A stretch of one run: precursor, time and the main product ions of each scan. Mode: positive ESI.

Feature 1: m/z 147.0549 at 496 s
119.083 / 49; 147.054 / 1000

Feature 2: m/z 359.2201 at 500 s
111.072 / 79; 175.106 / 125; 217.209 / 125; 218.096 / 83; 228.126 / 92; 273.209 / 88; 329.093 / 100; 359.223 / 1000

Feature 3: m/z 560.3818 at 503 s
89.057 / 268; 119.053 / 112; 121.065 / 141; 133.083 / 141; 165.093 / 86; 177.112 / 249; 179.091 / 100; 227.142 / 108; 233.197 / 119; 235.134 / 149; 277.213 / 149; 321.247 / 145; 343.207 / 89; 385.264 / 97; 427.302 / 89; 447.252 / 305; 461.747 / 119; 469.209 / 97; 495.172 / 93; 515.360 / 86; 515.394 / 89; 560.384 / 1000

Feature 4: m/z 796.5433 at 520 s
89.057 / 226; 121.061 / 186; 133.086 / 444; 150.087 / 69; 209.124 / 80; 211.133 / 85; 214.121 / 88; 221.151 / 90; 233.188 / 69; 277.229 / 80; 278.255 / 88; 297.172 / 72; 321.243 / 69; 439.237 / 74; 517.558 / 80; 533.146 / 69; 567.299 / 82; 626.802 / 72; 779.519 / 85; 780.518 / 88; 793.424 / 93; 796.549 / 1000

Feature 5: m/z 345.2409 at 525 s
159.122 / 52; 257.986 / 61; 293.208 / 47; 321.189 / 58; 343.191 / 204; 343.697 / 63; 345.242 / 1000

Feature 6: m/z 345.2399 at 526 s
82.944 / 82; 98.967 / 126; 175.078 / 59; 227.109 / 112; 255.138 / 89; 260.961 / 78; 327.205 / 71; 327.273 / 115; 343.124 / 104; 343.191 / 197; 345.237 / 1000

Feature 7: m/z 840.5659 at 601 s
89.058 / 333; 118.985 / 74; 121.069 / 98; 133.088 / 351; 135.074 / 110; 199.088 / 62; 218.986 / 68; 221.121 / 77; 233.192 / 521; 276.923 / 62; 277.199 / 137; 277.224 / 62; 305.247 / 77; 321.250 / 77; 395.957 / 60; 550.814 / 62; 757.477 / 71; 773.424 / 71; 775.599 / 71; 787.047 / 83; 823.546 / 149; 840.570 / 1000

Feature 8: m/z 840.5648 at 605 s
89.057 / 67; 123.082 / 102; 132.056 / 85; 133.086 / 431; 147.089 / 113; 155.076 / 88; 161.128 / 106; 165.093 / 78; 230.109 / 92; 233.192 / 230; 261.156 / 74; 275.202 / 78; 277.218 / 314; 278.213 / 74; 379.156 / 67; 413.068 / 71; 455.920 / 81; 551.298 / 74; 661.026 / 81; 823.561 / 92; 838.557 / 71; 840.574 / 1000

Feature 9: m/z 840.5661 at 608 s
89.056 / 324; 121.065 / 154; 123.081 / 94; 133.085 / 334; 147.082 / 171; 164.115 / 80; 175.077 / 124; 177.111 / 130; 178.112 / 114; 194.131 / 87; 207.126 / 107; 209.118 / 174; 233.192 / 505; 237.146 / 87; 257.138 / 211; 277.224 / 107; 283.124 / 97; 301.208 / 84; 639.351 / 127; 662.389 / 104; 824.532 / 110; 840.564 / 1000

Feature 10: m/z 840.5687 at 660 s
88.047 / 64; 89.060 / 140; 119.058 / 74; 133.085 / 212; 150.064 / 112; 165.090 / 153; 175.091 / 92; 177.116 / 168; 231.173 / 87; 233.191 / 275; 243.120 / 69; 277.222 / 168; 294.130 / 77; 303.140 / 66; 447.291 / 77; 507.277 / 84; 607.345 / 66; 669.402 / 74; 823.531 / 66; 823.588 / 66; 824.544 / 87; 840.574 / 1000

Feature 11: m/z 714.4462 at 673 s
89.056 / 71; 147.082 / 56; 171.065 / 38; 184.890 / 33; 186.090 / 26; 199.097 / 38; 220.139 / 39; 235.193 / 25; 243.119 / 51; 259.112 / 24; 287.145 / 36; 288.147 / 31; 303.145 / 53; 376.200 / 25; 479.241 / 30; 641.340 / 47; 710.503 / 48; 711.376 / 37; 711.501 / 34; 712.415 / 28; 712.506 / 34; 714.447 / 1000

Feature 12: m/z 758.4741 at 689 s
127.032 / 30; 165.102 / 31; 202.082 / 30; 243.121 / 35; 259.135 / 30; 276.114 / 37; 331.176 / 61; 347.171 / 45; 419.223 / 50; 420.237 / 28; 435.210 / 29; 443.276 / 27; 507.274 / 54; 523.274 / 30; 685.383 / 58; 685.424 / 34; 688.605 / 27; 737.492 / 34; 739.861 / 33; 754.517 / 49; 755.507 / 48; 758.475 / 1000

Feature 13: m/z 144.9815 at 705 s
117.959 / 63; 121.965 / 1000; 123.962 / 66; 131.955 / 106; 135.966 / 36; 144.983 / 583

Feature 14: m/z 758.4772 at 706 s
184.887 / 13; 199.094 / 46; 215.087 / 14; 243.118 / 23; 246.106 / 31; 259.119 / 25; 271.157 / 14; 287.146 / 14; 291.060 / 14; 331.176 / 24; 347.167 / 20; 360.267 / 14; 375.203 / 17; 419.232 / 14; 507.272 / 27; 523.279 / 18; 645.347 / 14; 685.356 / 19; 754.524 / 78; 755.512 / 54; 756.518 / 23; 758.474 / 1000

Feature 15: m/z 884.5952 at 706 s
89.058 / 59; 107.083 / 53; 119.087 / 89; 133.088 / 84; 155.063 / 48; 177.107 / 105; 190.909 / 50; 215.085 / 55; 233.188 / 148; 235.135 / 64; 268.817 / 50; 277.218 / 306; 278.220 / 98; 387.788 / 55; 485.303 / 73; 641.335 / 57; 713.430 / 84; 713.463 / 53; 837.455 / 57; 867.579 / 189; 880.344 / 53; 884.605 / 1000

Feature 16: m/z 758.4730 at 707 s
89.058 / 16; 117.066 / 15; 171.086 / 16; 183.099 / 21; 188.067 / 20; 199.085 / 23; 243.113 / 38; 271.148 / 18; 287.144 / 17; 315.188 / 15; 316.175 / 22; 331.173 / 24; 435.224 / 19; 508.278 / 16; 516.277 / 15; 524.273 / 17; 685.375 / 32; 737.529 / 24; 754.517 / 46; 755.509 / 31; 756.036 / 21; 758.474 / 1000

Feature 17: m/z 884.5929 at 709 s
89.057 / 87; 90.061 / 90; 119.082 / 103; 121.066 / 167; 133.087 / 400; 147.077 / 83; 150.065 / 103; 163.111 / 123; 177.099 / 110; 214.102 / 83; 216.106 / 83; 233.185 / 250; 234.194 / 103; 247.205 / 83; 277.212 / 370; 567.306 / 87; 618.632 / 87; 651.907 / 103; 713.434 / 213; 714.459 / 83; 867.567 / 127; 884.596 / 1000

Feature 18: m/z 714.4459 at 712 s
127.035 / 46; 133.085 / 43; 171.064 / 28; 199.097 / 47; 216.100 / 20; 229.105 / 20; 233.193 / 23; 271.155 / 57; 287.147 / 65; 303.142 / 47; 375.198 / 31; 391.190 / 42; 435.213 / 32; 463.249 / 59; 479.240 / 28; 507.285 / 19; 601.321 / 20; 641.347 / 49; 710.495 / 49; 711.321 / 20; 711.433 / 19; 714.448 / 1000

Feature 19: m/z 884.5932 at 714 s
87.042 / 98; 89.061 / 158; 113.064 / 92; 121.065 / 141; 133.088 / 329; 148.083 / 92; 165.091 / 127; 175.097 / 158; 179.109 / 92; 199.089 / 107; 207.108 / 92; 233.186 / 236; 234.196 / 216; 277.215 / 744; 278.214 / 104; 279.164 / 112; 376.876 / 121; 713.439 / 196; 868.580 / 135; 869.583 / 95; 882.634 / 268; 884.598 / 1000

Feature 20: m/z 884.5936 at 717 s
87.045 / 212; 89.057 / 142; 133.085 / 247; 148.092 / 90; 149.096 / 92; 155.087 / 67; 163.115 / 65; 165.096 / 77; 165.110 / 97; 177.115 / 197; 179.127 / 65; 221.130 / 85; 231.177 / 127; 233.182 / 162; 277.215 / 222; 371.194 / 65; 713.437 / 165; 714.452 / 147; 758.513 / 65; 867.541 / 77; 882.633 / 344; 884.599 / 1000

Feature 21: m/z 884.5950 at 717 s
87.043 / 101; 89.058 / 106; 133.085 / 156; 159.092 / 72; 165.090 / 67; 177.108 / 67; 178.115 / 94; 199.092 / 74; 211.131 / 108; 233.113 / 74; 233.192 / 264; 234.196 / 110; 277.213 / 199; 303.233 / 94; 318.156 / 72; 463.219 / 72; 575.328 / 94; 713.447 / 199; 714.452 / 141; 715.448 / 72; 827.669 / 96; 884.598 / 1000

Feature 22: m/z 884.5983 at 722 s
87.045 / 176; 90.061 / 81; 107.081 / 114; 131.081 / 92; 150.070 / 86; 150.099 / 75; 177.125 / 120; 193.105 / 92; 193.202 / 103; 194.101 / 89; 233.190 / 187; 277.219 / 86; 303.233 / 109; 375.207 / 176; 521.250 / 92; 610.358 / 81; 675.890 / 84; 713.435 / 173; 714.425 / 103; 867.569 / 167; 882.634 / 78; 884.592 / 1000

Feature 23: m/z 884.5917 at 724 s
87.045 / 117; 89.058 / 375; 117.092 / 78; 119.050 / 65; 121.064 / 52; 131.068 / 141; 133.085 / 154; 165.090 / 85; 193.020 / 65; 233.188 / 234; 265.169 / 56; 277.218 / 423; 301.123 / 52; 321.241 / 91; 561.696 / 65; 611.289 / 52; 713.448 / 193; 714.456 / 67; 715.464 / 54; 867.580 / 80; 882.639 / 56; 884.599 / 1000

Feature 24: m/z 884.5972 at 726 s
87.042 / 119; 89.048 / 59; 121.063 / 48; 133.084 / 84; 149.097 / 96; 177.120 / 90; 195.138 / 63; 221.140 / 73; 233.193 / 170; 234.192 / 88; 237.125 / 65; 277.215 / 182; 278.225 / 76; 287.143 / 63; 546.640 / 61; 639.344 / 71; 686.673 / 50; 713.445 / 201; 714.434 / 71; 867.575 / 69; 868.566 / 80; 884.591 / 1000

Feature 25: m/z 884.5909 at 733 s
87.042 / 80; 133.085 / 227; 135.082 / 60; 147.085 / 77; 175.095 / 60; 177.112 / 175; 178.115 / 70; 233.191 / 302; 235.130 / 65; 277.214 / 165; 277.255 / 62; 417.948 / 80; 506.838 / 77; 510.024 / 70; 656.357 / 70; 705.383 / 62; 713.454 / 434; 714.472 / 100; 817.451 / 65; 867.606 / 65; 868.569 / 65; 884.594 / 1000

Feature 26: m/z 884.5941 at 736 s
87.041 / 42; 115.042 / 37; 133.083 / 149; 177.113 / 79; 232.991 / 34; 233.193 / 203; 234.195 / 31; 259.209 / 88; 277.218 / 185; 292.067 / 31; 321.238 / 37; 347.827 / 35; 439.917 / 40; 447.267 / 42; 567.358 / 43; 611.342 / 31; 713.441 / 128; 714.441 / 97; 815.565 / 34; 868.573 / 62; 870.484 / 35; 884.596 / 1000

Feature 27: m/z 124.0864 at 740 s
123.091 / 105; 123.962 / 241; 123.979 / 96; 124.087 / 1000

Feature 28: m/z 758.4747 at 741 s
121.065 / 18; 155.065 / 20; 199.092 / 20; 202.081 / 18; 215.088 / 17; 218.063 / 15; 233.191 / 17; 243.121 / 40; 271.151 / 32; 277.225 / 15; 331.170 / 21; 419.219 / 20; 435.214 / 19; 479.248 / 34; 523.267 / 37; 685.373 / 39; 736.875 / 15; 737.499 / 40; 754.544 / 18; 755.504 / 40; 756.274 / 17; 758.472 / 1000

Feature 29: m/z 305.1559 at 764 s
212.235 / 39; 212.257 / 67; 285.228 / 109; 303.142 / 142; 305.157 / 1000

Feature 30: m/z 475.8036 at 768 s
89.058 / 238; 113.128 / 375; 121.061 / 310; 133.085 / 351; 144.074 / 179; 166.088 / 179; 177.108 / 292; 233.182 / 190; 252.166 / 220; 265.169 / 196; 276.163 / 232; 277.215 / 399; 298.174 / 208; 408.743 / 339; 409.247 / 310; 411.230 / 1000; 417.260 / 232; 459.278 / 381; 464.814 / 696; 467.292 / 476; 473.327 / 756; 475.802 / 339

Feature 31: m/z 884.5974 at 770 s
89.056 / 117; 131.070 / 59; 133.064 / 59; 133.086 / 210; 165.095 / 67; 177.109 / 81; 200.101 / 71; 204.064 / 79; 233.190 / 147; 277.215 / 119; 285.810 / 67; 321.240 / 75; 331.218 / 61; 396.251 / 71; 713.386 / 69; 713.445 / 766; 713.503 / 117; 714.450 / 376; 715.441 / 75; 867.553 / 81; 882.447 / 67; 884.592 / 1000

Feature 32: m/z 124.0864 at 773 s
123.075 / 141; 123.093 / 118; 123.977 / 51; 124.086 / 1000

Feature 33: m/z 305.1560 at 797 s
303.138 / 231; 305.159 / 1000

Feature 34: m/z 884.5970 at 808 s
89.059 / 304; 127.037 / 75; 133.086 / 157; 135.115 / 67; 147.081 / 104; 149.096 / 72; 165.088 / 82; 177.116 / 104; 202.080 / 72; 233.187 / 393; 277.213 / 169; 287.112 / 82; 581.368 / 82; 603.384 / 75; 639.753 / 70; 713.444 / 889; 714.447 / 352; 715.466 / 130; 757.457 / 87; 868.571 / 87; 881.585 / 96; 884.596 / 1000

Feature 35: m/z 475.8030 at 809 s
89.061 / 388; 113.133 / 302; 133.085 / 380; 144.080 / 225; 165.088 / 233; 175.095 / 217; 177.115 / 488; 188.094 / 395; 199.123 / 225; 232.123 / 349; 233.188 / 256; 324.235 / 217; 411.228 / 651; 411.277 / 287; 411.743 / 225; 459.277 / 349; 464.812 / 690; 467.300 / 388; 467.791 / 240; 469.294 / 248; 472.742 / 279; 475.803 / 1000

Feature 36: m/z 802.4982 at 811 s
121.066 / 27; 155.067 / 32; 171.059 / 32; 199.093 / 24; 227.125 / 41; 243.118 / 57; 246.102 / 18; 331.173 / 30; 339.328 / 20; 375.195 / 27; 479.236 / 31; 551.303 / 31; 567.288 / 31; 669.415 / 30; 670.423 / 19; 690.418 / 22; 714.439 / 26; 743.409 / 18; 798.538 / 102; 799.565 / 36; 800.706 / 18; 802.501 / 1000

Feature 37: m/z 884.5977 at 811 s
89.058 / 153; 121.062 / 112; 133.084 / 143; 147.085 / 69; 161.097 / 56; 165.085 / 101; 171.058 / 56; 177.110 / 73; 217.121 / 73; 217.170 / 84; 233.190 / 244; 277.217 / 197; 391.175 / 56; 713.279 / 54; 713.444 / 607; 714.446 / 307; 715.455 / 136; 757.475 / 160; 867.578 / 88; 868.560 / 65; 880.598 / 95; 884.596 / 1000

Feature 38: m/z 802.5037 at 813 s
185.078 / 35; 287.144 / 34; 303.152 / 31; 315.176 / 27; 347.164 / 31; 391.197 / 49; 419.231 / 23; 463.245 / 23; 464.259 / 51; 523.273 / 45; 567.315 / 27; 595.330 / 45; 669.417 / 60; 671.420 / 23; 689.373 / 22; 729.396 / 33; 730.384 / 28; 762.178 / 22; 781.542 / 33; 798.546 / 46; 799.544 / 42; 802.502 / 1000

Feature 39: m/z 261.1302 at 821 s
170.993 / 55; 184.887 / 44; 261.131 / 1000

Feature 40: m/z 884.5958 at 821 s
89.057 / 149; 120.086 / 48; 121.062 / 64; 133.085 / 192; 134.085 / 46; 149.095 / 75; 171.061 / 48; 177.108 / 123; 226.882 / 46; 233.191 / 174; 234.198 / 92; 277.209 / 57; 353.223 / 57; 713.447 / 501; 714.410 / 120; 714.456 / 259; 715.454 / 75; 757.487 / 92; 801.486 / 51; 818.485 / 49; 867.583 / 64; 884.590 / 1000

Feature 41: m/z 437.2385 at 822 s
142.963 / 65; 166.088 / 114; 176.060 / 56; 184.888 / 39; 226.950 / 39; 268.986 / 48; 298.977 / 37; 386.150 / 39; 388.855 / 35; 434.260 / 91; 434.755 / 168; 435.184 / 43; 435.221 / 56; 437.236 / 1000

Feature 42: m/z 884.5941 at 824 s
87.043 / 129; 89.056 / 159; 121.063 / 85; 133.085 / 94; 177.114 / 139; 233.190 / 160; 248.086 / 56; 277.217 / 64; 297.007 / 61; 311.295 / 66; 312.254 / 56; 383.290 / 77; 581.366 / 84; 596.763 / 57; 701.387 / 57; 713.440 / 498; 714.446 / 202; 715.441 / 87; 715.489 / 103; 757.450 / 66; 758.474 / 64; 884.595 / 1000

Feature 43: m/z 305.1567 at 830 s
91.054 / 33; 100.906 / 35; 152.899 / 47; 152.965 / 33; 241.126 / 32; 287.186 / 50; 303.103 / 40; 303.142 / 94; 305.156 / 1000

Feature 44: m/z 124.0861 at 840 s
123.097 / 55; 123.370 / 78; 123.963 / 316; 124.087 / 1000

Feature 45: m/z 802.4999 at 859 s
89.058 / 29; 171.065 / 38; 188.062 / 22; 200.098 / 25; 213.123 / 22; 243.121 / 28; 271.153 / 45; 273.124 / 31; 419.220 / 25; 463.250 / 29; 523.276 / 24; 551.301 / 22; 552.300 / 24; 581.351 / 23; 669.414 / 77; 729.395 / 31; 730.418 / 31; 743.416 / 25; 781.512 / 26; 798.549 / 93; 799.543 / 29; 802.501 / 1000

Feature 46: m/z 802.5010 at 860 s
133.086 / 18; 183.097 / 19; 199.095 / 30; 213.114 / 25; 234.182 / 19; 246.104 / 44; 271.147 / 51; 311.293 / 53; 331.172 / 25; 375.196 / 33; 391.183 / 32; 419.219 / 20; 463.250 / 20; 479.249 / 37; 567.274 / 19; 595.334 / 31; 669.424 / 50; 729.395 / 42; 730.436 / 21; 798.548 / 66; 799.552 / 20; 802.500 / 1000

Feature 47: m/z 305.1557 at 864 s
80.943 / 50; 113.057 / 50; 169.127 / 34; 212.229 / 36; 213.252 / 57; 247.076 / 55; 303.146 / 189; 305.156 / 1000

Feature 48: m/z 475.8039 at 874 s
87.044 / 179; 89.057 / 661; 121.066 / 296; 133.083 / 562; 135.076 / 167; 147.081 / 210; 177.108 / 309; 215.086 / 161; 232.130 / 315; 233.194 / 204; 234.194 / 204; 312.205 / 216; 348.208 / 198; 348.735 / 222; 408.751 / 698; 411.229 / 1000; 452.246 / 222; 459.277 / 852; 460.288 / 222; 467.297 / 537; 472.760 / 179; 475.799 / 568

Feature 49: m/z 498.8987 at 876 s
90.976 / 320; 117.071 / 68; 133.088 / 116; 158.962 / 350; 210.117 / 107; 226.951 / 1000; 294.936 / 101; 348.218 / 74; 348.721 / 88; 362.927 / 109; 407.206 / 92; 411.221 / 98; 428.747 / 98; 438.746 / 70; 481.255 / 123; 487.314 / 66; 489.296 / 186; 490.292 / 63; 495.253 / 81; 496.354 / 118; 496.792 / 74; 497.264 / 98

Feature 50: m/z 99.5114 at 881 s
88.000 / 194; 97.008 / 1000; 97.038 / 200; 98.005 / 462

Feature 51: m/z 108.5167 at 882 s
77.998 / 296; 84.013 / 383; 87.003 / 1000; 96.008 / 963; 98.015 / 691; 100.948 / 321; 106.025 / 432; 107.012 / 420

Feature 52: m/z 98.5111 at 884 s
87.002 / 1000; 88.022 / 162; 90.948 / 360; 92.948 / 61; 96.007 / 452; 97.008 / 315

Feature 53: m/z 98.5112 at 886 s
86.005 / 153; 87.005 / 968; 90.014 / 99; 90.946 / 81; 95.009 / 176; 96.008 / 1000

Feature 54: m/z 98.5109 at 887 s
77.992 / 240; 78.995 / 264; 87.005 / 760; 87.081 / 248; 90.947 / 157; 95.011 / 273; 96.010 / 1000

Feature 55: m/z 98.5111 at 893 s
77.999 / 53; 86.011 / 74; 87.003 / 1000; 90.008 / 49; 90.945 / 200; 96.008 / 659; 96.107 / 71; 97.007 / 65

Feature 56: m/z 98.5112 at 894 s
77.999 / 85; 87.003 / 1000; 95.011 / 148; 96.008 / 637

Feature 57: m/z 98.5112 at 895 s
77.997 / 45; 78.999 / 49; 86.005 / 104; 87.003 / 899; 88.056 / 91; 88.945 / 34; 88.996 / 61; 90.947 / 91; 95.007 / 71; 96.008 / 1000

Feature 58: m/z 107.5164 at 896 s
86.004 / 963; 88.932 / 1000; 88.947 / 333; 94.018 / 537; 95.012 / 722; 96.003 / 722; 105.028 / 611

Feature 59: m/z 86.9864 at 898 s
74.934 / 385; 78.000 / 1000; 79.018 / 354; 83.997 / 385

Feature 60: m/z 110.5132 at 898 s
77.996 / 115; 81.936 / 63; 82.993 / 42; 86.005 / 99; 87.003 / 1000; 88.004 / 207; 88.950 / 78; 89.001 / 108; 90.947 / 307; 92.946 / 33; 96.010 / 282; 97.009 / 254; 99.946 / 531; 100.943 / 45; 106.013 / 94; 108.957 / 38

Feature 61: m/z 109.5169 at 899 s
77.998 / 115; 84.995 / 34; 86.005 / 35; 87.003 / 1000; 88.004 / 98; 90.947 / 61; 96.009 / 306; 99.947 / 99; 100.941 / 35; 105.017 / 30

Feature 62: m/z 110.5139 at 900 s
84.942 / 63; 87.004 / 1000; 87.999 / 76; 89.936 / 103; 90.945 / 229; 96.008 / 344; 97.008 / 331; 99.948 / 679; 100.943 / 46; 100.955 / 73; 105.014 / 86; 107.013 / 66; 108.957 / 76

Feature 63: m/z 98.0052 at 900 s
82.014 / 70; 87.004 / 1000; 88.004 / 80; 90.945 / 58; 92.888 / 48; 96.009 / 479

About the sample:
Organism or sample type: Citrus sinensis
Instrument: maXis 4G
Extract: ethanol (100%)
Material: leaf
Dataset: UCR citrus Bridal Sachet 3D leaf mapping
